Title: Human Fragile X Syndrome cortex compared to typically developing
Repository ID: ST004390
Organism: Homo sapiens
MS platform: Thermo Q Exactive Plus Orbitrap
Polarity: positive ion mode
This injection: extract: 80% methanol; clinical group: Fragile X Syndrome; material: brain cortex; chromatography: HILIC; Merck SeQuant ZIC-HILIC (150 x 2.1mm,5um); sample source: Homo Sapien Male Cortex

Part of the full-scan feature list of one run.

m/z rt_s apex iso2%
157.079 9 1.8e6 -
104.107 9 1.6e6 -
155.154 10 2.4e6 -
144.982 13 6.4e6 47
103.956 13 6.8e5 -
171.113 15 1.6e6 -
74.097 19 5.2e6 -
155.154 28 3.4e6 -
104.107 28 2.7e6 -
215.154 28 2.1e6 -
157.079 28 2.1e6 -
159.100 28 7.7e5 -
172.112 28 7.5e5 -
74.097 32 5.0e6 -
158.096 35 5.4e6 -
144.982 35 4.3e6 -
146.980 35 1.8e6 -
113.108 41 8.8e5 -
171.113 44 1.5e6 -
123.055 45 1.5e6 -
104.107 47 8.0e5 -
104.107 51 9.6e5 -
113.108 51 9.1e5 -
74.097 53 5.2e6 -
158.096 53 5.2e6 -
88.076 53 3.9e6 -
144.982 53 2.5e6 -
157.079 53 1.7e6 -
104.107 64 1.5e6 -
171.149 70 7.8e6 -
88.076 70 3.5e6 -
130.159 76 9.0e6 -
131.162 76 8.2e5 -
74.097 80 3.3e6 -
86.097 82 1.4e6 -
836.543 85 3.8e6 22
627.534 85 3.2e6 10
904.590 85 1.1e6 16
577.519 85 8.0e5 -
599.503 85 6.8e5 12
887.564 85 6.4e5 19
790.559 86 2.8e6 15
663.453 86 1.2e6 13
788.543 86 8.2e5 -
485.290 86 6.7e5 -
760.585 91 2.2e6 15
144.982 92 3.5e6 -
146.980 92 1.7e6 -
734.569 92 9.7e5 12
376.259 93 2.1e6 -
731.606 93 1.6e6 12
393.286 95 2.7e6 2
657.235 98 7.4e6 7
215.154 101 1.5e6 -
366.139 102 7.0e6 3
933.508 102 1.8e6 -
919.492 102 1.3e6 -
258.243 104 1.9e6 -
583.324 104 1.2e6 7
570.282 104 8.6e5 8
144.982 105 4.7e6 -
146.980 105 2.0e6 -
524.371 105 7.1e5 -
496.340 109 6.5e6 4
522.355 109 1.4e6 -
331.205 109 6.9e5 21
255.159 109 6.5e5 -
98.985 111 1.5e6 -
228.196 111 5.9e5 -
163.112 112 1.1e6 -
233.117 112 7.0e5 -
204.105 114 1.9e6 -
290.269 114 1.5e6 -
261.127 115 1.3e6 -
123.081 115 6.9e5 -
146.980 117 7.4e5 -
376.190 118 1.5e6 -
244.191 118 1.2e6 46
109.101 118 5.8e5 -
226.180 120 3.3e6 -
279.170 120 3.2e6 -
305.153 120 1.1e6 -
388.254 120 8.4e5 -
172.133 120 7.2e5 -
132.102 120 6.6e5 -
344.228 121 2.2e6 5
156.138 121 1.2e6 -
86.097 121 9.6e5 -
327.201 121 8.4e5 -
223.154 121 5.9e5 -
283.175 122 4.5e6 -
245.186 122 4.0e6 -
300.201 122 3.3e6 17
582.259 122 1.3e6 -
323.109 122 9.8e5 -
150.058 122 8.0e5 -
490.286 122 6.5e5 -
239.149 124 1.1e7 -
231.170 124 8.4e6 -
657.234 124 5.4e6 9
274.092 124 3.7e6 -
265.154 124 3.2e6 3
275.142 124 2.9e6 -
402.233 124 2.0e6 -
553.232 124 1.9e6 -
292.102 124 1.6e6 -
446.259 124 1.4e6 -
256.175 124 1.2e6 -
263.143 124 9.2e5 -
332.163 124 8.2e5 -
177.112 124 7.8e5 -
216.069 124 6.9e5 -
198.149 124 5.9e5 -
358.207 125 1.9e6 -
238.107 125 1.0e6 -
120.081 125 9.6e5 -
133.086 125 8.8e5 -
158.118 125 7.1e5 -
186.112 125 6.9e5 -
220.060 125 6.5e5 -
204.123 125 6.0e5 -
220.096 125 5.8e5 -
185.128 127 2.1e6 -
295.165 127 9.5e5 -
249.127 127 8.1e5 -
314.181 127 6.7e5 -
171.113 128 2.6e6 -
195.123 130 9.4e6 1
219.080 130 7.2e5 -
212.095 131 1.7e7 1
171.113 133 2.4e6 -
217.155 134 6.9e5 -
104.107 137 2.1e6 -
194.085 137 6.7e5 -
114.092 138 1.7e6 -
214.091 138 7.6e5 -
158.096 140 2.5e6 -
151.096 141 3.3e6 -
265.118 141 2.1e6 -
113.108 143 1.4e6 -
144.066 149 1.5e6 18
152.071 150 2.2e6 -
192.069 151 1.4e6 -
89.060 153 8.5e5 -
100.076 156 8.3e5 -
151.096 157 4.5e6 -
144.982 157 3.4e6 44
74.072 157 8.6e5 -
88.076 162 3.1e6 -
171.149 169 5.6e6 -
136.039 173 1.3e6 -
144.982 175 7.8e6 -
155.154 175 3.4e6 -
146.980 175 3.3e6 -
157.079 175 3.0e6 -
215.154 175 2.8e6 -
199.180 175 2.6e6 -
368.425 175 1.6e6 5
185.111 175 1.4e6 -
123.051 175 1.4e6 -
279.093 175 1.3e6 -
278.038 175 9.9e5 -
103.956 175 7.9e5 -
159.100 175 6.2e5 -
172.112 175 5.9e5 -
114.066 179 7.4e6 -
123.052 179 1.6e6 -
113.108 179 1.5e6 -
92.037 179 5.8e5 -
123.055 182 2.6e8 -
153.066 182 8.3e6 -
124.052 183 2.0e6 -
80.050 183 1.8e6 -
104.107 183 1.6e6 -
190.050 183 1.5e6 -
136.039 185 2.2e6 -
123.051 185 2.1e6 -
123.061 185 1.2e6 -
158.154 188 6.8e5 -
144.982 189 1.7e7 -
146.980 189 8.3e6 -
103.956 189 2.1e6 -
139.123 189 1.0e6 -
278.038 189 9.5e5 -
279.093 189 8.9e5 -
194.084 189 7.8e5 -
104.107 192 5.1e6 -
205.064 193 8.1e5 -
153.066 196 1.5e7 -
250.093 196 3.2e6 -
203.139 196 1.8e6 -
148.043 196 9.3e5 -
113.108 201 1.8e6 -
150.058 202 1.2e6 -
132.048 202 7.6e5 6
171.149 204 5.9e6 -
139.123 204 1.1e6 -
116.071 208 1.4e6 -
142.086 208 6.6e5 -
114.092 208 6.5e5 -
128.082 212 1.5e6 -
170.081 212 8.7e5 -
113.108 217 1.9e6 -
151.061 217 6.5e5 -
233.149 218 1.9e6 -
183.078 221 2.8e6 -
171.149 224 7.1e6 -
144.982 224 5.7e6 43
158.096 224 3.8e6 -
142.086 225 1.1e6 -
170.081 227 2.1e6 -
86.097 228 2.2e6 -
113.108 230 2.0e6 -
229.154 231 2.2e6 -
232.154 231 1.1e6 -
151.061 231 6.5e5 -
271.074 233 2.0e6 6
253.118 233 8.0e5 -
144.982 234 5.2e6 -
146.980 234 2.2e6 -
103.956 234 6.0e5 -
189.123 244 3.8e6 -
269.161 244 1.6e6 -
150.112 244 6.2e5 -
104.107 247 4.4e6 -
88.076 247 3.5e6 -
139.123 247 2.0e6 -
157.079 247 2.0e6 -
111.092 247 1.8e6 -
72.081 247 7.6e5 -
268.104 249 7.2e6 1
257.113 253 7.0e6 1
137.046 253 2.4e6 -
104.071 253 8.8e5 -
219.134 254 3.6e6 -
260.160 254 2.4e6 -
251.077 254 1.2e6 -
179.126 256 1.5e6 -
215.154 256 1.0e6 -
146.980 256 7.5e5 -
158.096 257 2.9e6 -
111.092 257 1.5e6 -
184.097 257 6.8e5 -
114.091 259 7.2e5 -
191.048 260 8.9e6 5
242.100 262 2.0e6 -
220.118 263 3.2e7 1
178.123 263 1.2e7 -
74.097 263 3.1e6 -
139.123 263 2.1e6 -
111.092 263 1.7e6 -
202.107 263 1.6e6 -
104.107 263 9.5e5 -
134.027 264 9.1e6 3
88.022 264 4.5e6 5
215.139 264 8.4e5 -
136.062 266 1.6e7 -
120.081 266 3.2e6 -
114.062 267 6.3e5 -
144.982 269 8.1e5 -
271.092 269 6.4e5 -
114.062 270 8.1e5 -
171.076 272 6.1e5 -
215.154 275 1.1e6 -
114.062 277 1.6e6 4
114.054 277 6.0e5 -
72.081 280 7.1e5 -
114.066 282 2.8e8 -
123.055 282 3.6e6 -
115.063 282 3.0e6 -
121.084 282 1.5e6 -
166.072 282 7.7e5 -
144.982 282 7.3e5 -
227.125 283 9.2e6 -
157.079 283 1.7e6 -
158.081 283 7.2e5 -
185.111 283 6.2e5 -
74.097 285 2.7e6 -
114.062 285 2.1e6 -
114.070 285 1.8e6 10
136.048 285 9.3e5 -
103.055 287 2.6e6 -
144.982 287 2.2e6 -
241.154 287 1.5e6 -
215.154 287 1.1e6 -
146.980 287 9.4e5 -
118.065 287 8.7e5 -
104.107 287 8.2e5 -
120.081 292 4.0e7 -
166.086 292 3.4e7 -
103.055 292 3.1e6 -
131.049 292 5.9e5 -
149.060 292 5.8e5 -
229.154 293 3.0e6 -
234.077 293 2.1e6 -
132.102 293 1.0e6 -
250.051 293 7.7e5 9
255.145 295 1.6e6 -
104.071 295 8.3e5 -
138.043 296 1.6e6 -
86.061 296 1.4e6 -
113.108 298 3.5e6 -
113.035 298 1.3e6 -
302.124 298 1.1e6 -
246.145 298 1.1e6 -
175.108 298 7.2e5 -
74.097 299 4.8e6 -
171.149 299 4.1e6 -
171.113 299 1.9e6 -
123.055 299 1.6e6 -
72.081 299 9.0e5 -
205.118 299 8.7e5 -
119.035 299 6.4e5 -
137.046 300 2.2e8 -
98.985 300 1.1e6 -
119.086 300 6.3e5 -
88.076 302 3.6e6 -
158.081 302 1.1e6 -
86.097 303 3.5e6 -
157.079 303 2.8e6 -
141.066 303 2.7e6 -
215.154 303 1.5e6 -
185.111 303 1.1e6 -
72.081 303 8.9e5 -
241.070 303 6.8e5 -
100.112 303 5.9e5 -
113.108 305 3.5e6 -
104.071 305 1.0e6 -
111.092 306 1.7e6 -
123.055 306 1.5e6 -
137.029 306 6.4e5 -
137.061 306 6.2e5 -
88.076 308 3.4e6 -
96.081 308 5.8e5 -
182.104 309 2.6e6 -
115.123 309 7.3e5 -
137.046 310 3.8e8 -
138.043 310 5.4e6 -
175.002 310 3.5e6 -
74.097 310 2.9e6 -
119.035 310 1.5e6 -
273.084 310 1.2e6 -
110.035 310 1.1e6 -
88.076 312 3.0e6 -
262.165 312 1.4e6 -
137.041 313 2.3e6 -
268.140 313 2.1e6 -
137.052 313 1.9e6 41
137.058 313 5.8e5 -
181.009 315 6.0e5 -
169.097 315 6.0e5 -
328.096 315 5.9e5 -
159.028 316 2.1e7 -
295.066 316 5.3e6 -
74.097 318 3.9e6 -
72.081 318 7.4e5 -
209.092 318 6.8e5 -
132.102 319 2.0e7 1
144.102 322 2.5e7 -
86.097 322 9.6e6 -
215.154 322 1.1e6 -
104.107 322 6.3e5 -
145.105 323 1.9e6 -
241.079 326 1.1e6 -
427.108 329 1.5e6 -
76.076 329 7.0e5 -
204.123 333 1.1e7 1
76.076 333 8.3e5 -
111.092 335 1.6e6 -
104.107 335 5.9e5 -
186.112 336 2.1e6 -
115.123 336 6.5e5 -
111.092 342 1.4e6 -
72.081 342 8.5e5 -
118.082 342 7.9e5 -
86.097 343 8.9e6 -
537.169 343 2.0e6 -
138.043 343 1.7e6 -
560.154 343 1.7e6 -
198.087 343 1.5e6 -
104.053 343 1.5e6 -
84.045 343 9.1e5 -
130.086 343 7.3e5 -
219.098 345 4.5e6 -
171.149 345 3.9e6 -
144.982 345 1.1e6 -
137.041 345 1.1e6 -
137.051 345 8.4e5 -
150.058 346 1.7e7 -
138.049 346 7.5e6 -
119.090 346 6.7e6 -
184.060 346 8.4e5 -
137.046 348 1.4e8 -
118.086 348 1.1e8 -
269.088 348 1.4e7 2
559.151 348 7.7e6 -
130.050 348 4.2e6 -
248.149 348 3.5e6 -
138.043 348 2.0e6 -
247.092 350 2.6e6 -
